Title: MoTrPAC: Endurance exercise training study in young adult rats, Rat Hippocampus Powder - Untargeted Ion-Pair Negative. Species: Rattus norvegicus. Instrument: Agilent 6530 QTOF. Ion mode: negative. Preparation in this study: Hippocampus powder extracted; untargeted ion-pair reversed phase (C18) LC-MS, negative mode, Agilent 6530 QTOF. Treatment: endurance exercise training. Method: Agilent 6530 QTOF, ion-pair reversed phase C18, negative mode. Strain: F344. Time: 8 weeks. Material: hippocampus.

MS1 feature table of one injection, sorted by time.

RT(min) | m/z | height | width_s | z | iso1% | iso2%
14.93 | 1091.528 | 3.0e3 | 5 | 1 | 68 | 39
14.93 | 688.233 | 2.8e3 | 10 | 1 | 52 | -
14.93 | 1071.465 | 2.8e3 | 6 | 1 | 48 | -
14.93 | 691.208 | 2.6e3 | 11 | 1 | 48 | -
14.93 | 303.209 | 1.9e3 | 6 | - | - | -
14.93 | 1156.436 | 1.9e3 | 8 | 1 | 54 | -
14.93 | 1176.501 | 1.8e3 | 4 | - | - | -
14.93 | 402.265 | 1.6e3 | 7 | - | - | -
14.93 | 558.254 | 1.5e3 | 10 | - | - | -
14.93 | 1127.299 | 1.4e3 | 7 | 1 | 71 | -
14.93 | 773.209 | 1.2e3 | 9 | - | - | -
14.93 | 1062.390 | 1.1e3 | 9 | - | - | -
14.95 | 714.244 | 4.7e3 | 6 | 1 | 34 | 16
14.95 | 597.260 | 4.5e3 | 5 | - | - | -
14.95 | 1025.486 | 3.8e3 | 5 | 1 | 60 | -
14.95 | 949.094 | 2.9e3 | 11 | 1 | 55 | -
14.95 | 799.216 | 2.5e3 | 6 | 1 | 45 | -
14.95 | 708.297 | 2.4e3 | 6 | 1 | 48 | -
14.95 | 884.187 | 2.4e3 | 7 | - | - | -
14.95 | 552.233 | 1.3e3 | 5 | - | - | -
14.95 | 1054.130 | 1.3e3 | 14 | - | - | -
14.95 | 383.262 | 1.2e3 | 4 | - | - | -
14.95 | 790.532 | 1.1e3 | 9 | - | - | -
14.97 | 1152.500 | 3.1e3 | 9 | 1 | 62 | 37
14.97 | 1034.066 | 2.7e3 | 11 | 1 | 43 | -
14.97 | 1052.259 | 2.6e3 | 5 | 1 | 69 | -
14.97 | 711.272 | 2.3e3 | 7 | - | - | -
14.97 | 1047.467 | 2.3e3 | 5 | 1 | 55 | -
14.97 | 446.255 | 2.2e3 | 4 | - | - | -
14.97 | 925.096 | 1.6e3 | 5 | - | - | -
14.97 | 1132.438 | 1.5e3 | 6 | 1 | 61 | -
14.97 | 870.457 | 1.3e3 | 10 | - | - | -
14.97 | 1139.097 | 1.1e3 | 5 | - | - | -
14.98 | 670.183 | 4.8e3 | 4 | 1 | 29 | -
14.98 | 604.308 | 4.4e3 | 4 | - | - | -
14.98 | 755.154 | 3.7e3 | 4 | - | - | -
14.98 | 691.246 | 3.3e3 | 12 | 1 | 41 | -
14.98 | 840.124 | 3.2e3 | 4 | - | - | -
14.98 | 1128.503 | 1.9e3 | 6 | 1 | 66 | -
14.98 | 946.160 | 1.4e3 | 9 | - | - | -
14.98 | 667.209 | 1.4e3 | 10 | - | - | -
14.98 | 143.981 | 1.3e3 | 11 | - | - | -
14.98 | 769.270 | 1.2e3 | 9 | - | - | -
14.98 | 772.246 | 1.2e3 | 4 | - | - | -
15.02 | 656.267 | 2.5e3 | 6 | - | - | -
15.03 | 496.312 | 4.3e3 | 15 | - | - | -
15.03 | 607.330 | 3.6e3 | 6 | - | - | -
15.03 | 570.286 | 3.0e3 | 16 | - | - | -
15.03 | 882.533 | 2.4e3 | 5 | 1 | 75 | 28
15.03 | 1052.340 | 2.2e3 | 6 | - | - | -
15.03 | 493.339 | 2.0e3 | 10 | - | - | -
15.03 | 579.351 | 1.9e3 | 5 | - | - | -
15.03 | 349.205 | 1.9e3 | 6 | - | - | -
15.03 | 495.298 | 1.8e3 | 31 | - | - | -
15.03 | 1052.619 | 1.7e3 | 3 | - | - | -
15.03 | 769.327 | 1.5e3 | 3 | - | - | -
15.03 | 1010.145 | 1.4e3 | 5 | - | - | -
15.03 | 475.328 | 1.2e3 | 18 | - | - | -
15.03 | 590.392 | 1.1e3 | 7 | - | - | -
15.05 | 362.237 | 3.1e3 | 4 | - | - | -
15.05 | 591.293 | 2.6e3 | 5 | 1 | 37 | -
15.05 | 764.225 | 2.5e3 | 5 | - | - | -
15.05 | 494.335 | 2.3e3 | 6 | - | - | -
15.05 | 934.178 | 2.2e3 | 5 | - | - | -
15.05 | 667.625 | 2.0e3 | 25 | - | - | -
15.05 | 573.307 | 1.9e3 | 6 | 1 | 31 | -
15.05 | 421.204 | 1.8e3 | 10 | - | - | -
15.05 | 1019.155 | 1.5e3 | 5 | - | - | -
15.07 | 570.328 | 2.9e3 | 17 | - | - | -
15.07 | 679.111 | 2.8e3 | 11 | - | - | -
15.07 | 679.305 | 2.5e3 | 7 | 1 | 38 | -
15.07 | 849.202 | 1.8e3 | 13 | - | - | -
15.07 | 849.066 | 1.7e3 | 12 | 1 | 31 | -
15.07 | 1104.131 | 1.5e3 | 10 | - | - | -
15.07 | 396.146 | 1.3e3 | 16 | - | - | -
15.07 | 491.325 | 1.1e3 | 12 | 1 | 50 | -
15.07 | 565.277 | 1.1e3 | 6 | - | - | -
15.07 | 666.301 | 1.1e3 | 6 | - | - | -
15.07 | 673.295 | 1.0e3 | 10 | - | - | -
15.08 | 682.285 | 4.9e3 | 6 | 1 | 32 | -
15.08 | 405.261 | 4.9e3 | 5 | - | - | -
15.08 | 337.206 | 3.4e3 | 5 | - | - | -
15.08 | 594.133 | 3.2e3 | 11 | 1 | 28 | -
15.08 | 911.765 | 3.1e3 | 16 | - | - | -
15.08 | 509.156 | 3.1e3 | 12 | - | - | -
15.08 | 996.742 | 2.9e3 | 17 | - | - | -
15.08 | 975.497 | 2.8e3 | 5 | 1 | 59 | 27
15.08 | 568.255 | 2.6e3 | 6 | 1 | 35 | -
15.08 | 1166.697 | 2.2e3 | 15 | - | - | -
15.08 | 764.088 | 2.2e3 | 12 | - | - | -
15.08 | 767.259 | 1.7e3 | 6 | 1 | 42 | -
15.08 | 497.317 | 1.5e3 | 6 | - | - | -
15.08 | 653.232 | 1.4e3 | 6 | - | - | -
15.08 | 1019.021 | 1.4e3 | 11 | 1 | 67 | -
15.08 | 852.239 | 1.4e3 | 5 | - | - | -
15.08 | 671.351 | 1.2e3 | 8 | - | - | -
15.08 | 738.209 | 1.2e3 | 4 | - | - | -
15.08 | 1038.019 | 1.2e3 | 14 | - | - | -
15.08 | 1188.979 | 1.0e3 | 12 | - | - | -
15.10 | 470.263 | 3.3e3 | 18 | - | - | -
